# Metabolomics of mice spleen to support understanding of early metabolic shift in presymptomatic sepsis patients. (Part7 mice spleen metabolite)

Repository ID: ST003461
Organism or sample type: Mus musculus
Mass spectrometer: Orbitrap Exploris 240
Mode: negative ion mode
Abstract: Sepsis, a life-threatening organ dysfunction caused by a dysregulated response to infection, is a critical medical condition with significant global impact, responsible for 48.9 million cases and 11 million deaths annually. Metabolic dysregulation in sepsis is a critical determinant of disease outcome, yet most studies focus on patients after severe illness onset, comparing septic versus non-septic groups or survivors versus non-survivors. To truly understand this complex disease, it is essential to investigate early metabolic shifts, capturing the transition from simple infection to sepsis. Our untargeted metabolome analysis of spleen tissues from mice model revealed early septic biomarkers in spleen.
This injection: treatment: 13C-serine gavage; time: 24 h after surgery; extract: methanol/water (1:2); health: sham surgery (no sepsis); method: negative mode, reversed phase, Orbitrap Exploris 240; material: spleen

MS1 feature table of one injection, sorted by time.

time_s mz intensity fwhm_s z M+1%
628 228.897 3.6e4 6 - -
629 288.936 4.8e4 194 - -
629 224.909 4.1e4 30 - -
630 176.949 4.1e4 12 - -
630 380.922 5.2e4 68 - -
630 186.934 4.0e4 34 - -
630 616.769 3.6e4 7 - -
631 494.816 4.4e4 9 - -
632 860.678 3.7e4 7 - -
632 266.896 4.9e4 42 - -
632 557.871 3.8e4 35 - -
633 522.777 4.3e4 7 - -
633 157.863 4.0e4 10 - -
633 218.952 3.7e4 3 - -
634 102.933 6.4e4 7 - -
634 188.888 4.5e4 158 - -
634 793.691 4.0e4 42 - -
636 223.901 1.2e5 50 - -
636 134.895 1.2e5 5 - -
636 200.859 1.0e5 3 - -
636 171.947 4.5e4 18 - -
636 235.827 4.3e4 7 - -
636 142.929 4.3e4 11 - -
636 174.952 3.9e4 17 - -
636 285.853 3.6e4 5 - -
637 469.284 1.6e5 6 - -
637 102.934 9.3e4 11 - -
637 104.929 4.3e4 32 - -
637 464.164 4.0e4 18 - -
637 87.925 3.7e4 15 - -
638 289.895 4.7e4 224 - -
638 274.960 4.1e4 44 - -
638 306.908 3.7e4 17 - -
638 358.841 5.7e4 15 - -
638 518.832 4.2e4 13 - -
638 192.890 3.9e4 7 - -
638 384.874 3.6e4 10 - -
639 426.104 5.0e4 7 - -
639 302.874 3.9e4 29 - -
641 202.929 3.7e4 15 - -
641 219.951 1.1e5 12 - -
641 187.097 3.9e4 27 - -
641 463.890 3.8e4 37 - -
643 513.310 1.1e5 4 - -
643 452.923 4.2e4 111 - -
643 320.834 3.5e4 7 - -
644 178.904 3.8e4 44 - -
645 327.906 3.7e4 7 - -
645 191.946 4.1e4 33 - -
645 340.203 4.0e4 15 - -
646 212.921 6.5e4 57 - -
646 260.917 4.5e4 205 - -
646 414.851 4.1e4 28 - -
646 117.000 3.6e4 10 - -
647 259.872 4.8e4 5 - -
647 507.876 4.1e4 88 - -
647 308.864 4.5e4 49 - -
647 297.925 3.9e4 14 - -
647 483.792 3.8e4 17 - -
648 102.934 8.1e4 9 - -
648 321.211 7.6e4 5 - -
648 175.962 4.7e4 5 - -
648 451.808 3.9e4 57 - -
649 556.720 3.8e4 30 - -
649 146.884 3.6e4 54 - -
649 468.816 4.4e4 30 - -
649 325.907 4.1e4 39 - -
649 233.890 3.5e4 10 - -
650 557.337 6.4e4 5 - -
650 756.740 4.2e4 7 - -
650 367.877 3.9e4 4 - -
650 450.842 3.7e4 7 - -
651 155.897 3.7e4 31 - -
652 257.919 5.0e4 32 - -
653 518.831 4.5e4 28 - -
653 496.790 4.3e4 81 - -
653 591.762 3.9e4 11 - -
653 231.871 4.0e4 84 - -
655 293.179 3.7e4 25 - -
655 206.855 4.8e4 112 - -
655 669.749 4.1e4 17 - -
656 202.929 3.7e4 22 - -
657 98.939 1.4e5 5 - -
657 102.934 7.6e4 7 - -
657 132.923 5.1e4 9 - -
657 142.929 4.4e4 6 - -
657 260.902 3.9e4 35 - -
657 325.907 3.7e4 12 - -
657 342.824 3.7e4 6 - -
657 793.690 3.6e4 8 - -
657 397.138 3.5e4 12 - -
657 271.874 4.3e4 126 - -
657 500.784 4.0e4 11 - -
657 611.717 3.7e4 32 - -
658 355.849 3.9e4 20 - -
658 244.884 3.8e4 5 - -
658 130.984 3.7e4 8 - -
658 488.778 3.6e4 13 - -
659 149.004 4.0e4 46 - -
660 219.951 1.2e5 27 - -
660 672.780 4.8e4 24 - -
661 340.203 4.1e4 28 - -
661 384.874 3.8e4 13 - -
661 186.934 3.8e4 42 - -
661 141.936 3.7e4 11 - -
662 89.941 4.2e4 41 - -
662 246.908 4.0e4 16 - -
662 550.800 3.8e4 32 - -
662 617.767 3.7e4 11 - -
663 204.974 3.8e4 19 - -
663 176.949 3.6e4 43 - -
664 297.925 3.8e4 32 - -
665 102.933 7.5e4 7 - -
665 294.880 4.7e4 195 - -
666 256.867 4.5e4 68 - -
666 610.810 4.3e4 105 - -
666 182.902 4.2e4 119 - -
666 324.908 3.7e4 28 - -
666 114.949 3.6e4 26 - -
667 147.947 6.8e4 38 - -
667 201.867 5.9e4 6 - -
667 346.864 5.6e4 123 - -
667 83.931 5.6e4 77 - -
667 124.891 4.4e4 103 - -
667 165.894 4.3e4 5 - -
667 162.934 4.2e4 38 - -
667 756.741 4.1e4 7 - -
667 259.872 4.1e4 5 - -
667 778.711 3.7e4 17 - -
667 654.721 3.6e4 8 - -
667 175.962 6.6e4 43 - -
667 624.754 4.6e4 34 - -
667 305.870 4.0e4 64 - -
667 218.952 3.9e4 16 - -
667 464.164 3.9e4 20 - -
667 141.936 3.7e4 7 - -
668 156.895 4.2e4 66 - -
668 318.798 4.0e4 98 - -
668 133.907 2.0e5 180 - -
669 266.896 4.1e4 57 - -
669 157.863 3.9e4 38 - -
670 184.890 3.7e4 14 - -
670 690.750 3.7e4 3 - -
671 147.939 4.8e4 87 - -
672 219.951 1.0e5 17 - -
672 372.901 4.3e4 19 - -
672 178.961 3.9e4 7 - -
672 579.812 3.8e4 5 - -
672 327.831 4.4e4 117 - -
672 302.874 3.9e4 31 - -
673 209.919 4.1e4 20 - -
675 410.812 6.2e4 34 - -
675 308.864 4.1e4 19 - -
676 171.947 5.1e4 47 - -
676 216.870 4.1e4 28 - -
676 672.780 3.9e4 14 - -
676 292.883 3.6e4 8 - -
676 617.768 3.7e4 10 - -
677 100.953 3.9e4 9 - -
678 333.864 3.9e4 21 - -
678 166.994 3.6e4 23 - -
679 305.860 4.3e4 149 - -
680 233.890 4.2e4 49 - -
681 357.922 4.2e4 83 - -
681 407.879 3.7e4 12 - -
681 190.924 3.6e4 8 - -
684 250.884 4.0e4 37 - -
685 251.938 4.4e4 155 - -
686 200.859 8.4e4 3 - -
686 544.819 4.5e4 46 - -
686 142.929 4.3e4 19 - -
686 597.790 4.2e4 15 - -
686 114.949 4.3e4 28 - -
686 86.947 3.8e4 18 - -
686 165.894 3.7e4 9 - -
686 463.890 3.7e4 9 - -
687 223.902 1.3e5 28 - -
687 218.868 3.9e4 16 - -
687 455.787 3.8e4 9 - -
688 102.934 8.5e4 22 - -
688 790.695 4.2e4 4 - -
688 518.832 3.8e4 45 - -
688 157.863 3.6e4 24 - -
688 539.826 3.5e4 9 - -
688 611.718 4.0e4 36 - -
689 330.899 3.6e4 13 - -
690 136.906 3.9e4 69 - -
691 224.909 4.7e4 47 - -
691 228.897 3.8e4 5 - -
692 474.781 4.3e4 123 - -
692 147.942 3.9e4 14 - -
692 672.780 3.9e4 39 - -
692 630.765 3.7e4 17 - -
693 464.803 3.9e4 71 - -
694 271.228 4.8e4 7 - -
694 146.884 4.2e4 30 - -
695 102.934 8.6e4 13 - -
695 397.138 4.3e4 9 - -
696 236.879 3.9e4 6 - -
696 312.836 3.8e4 5 - -
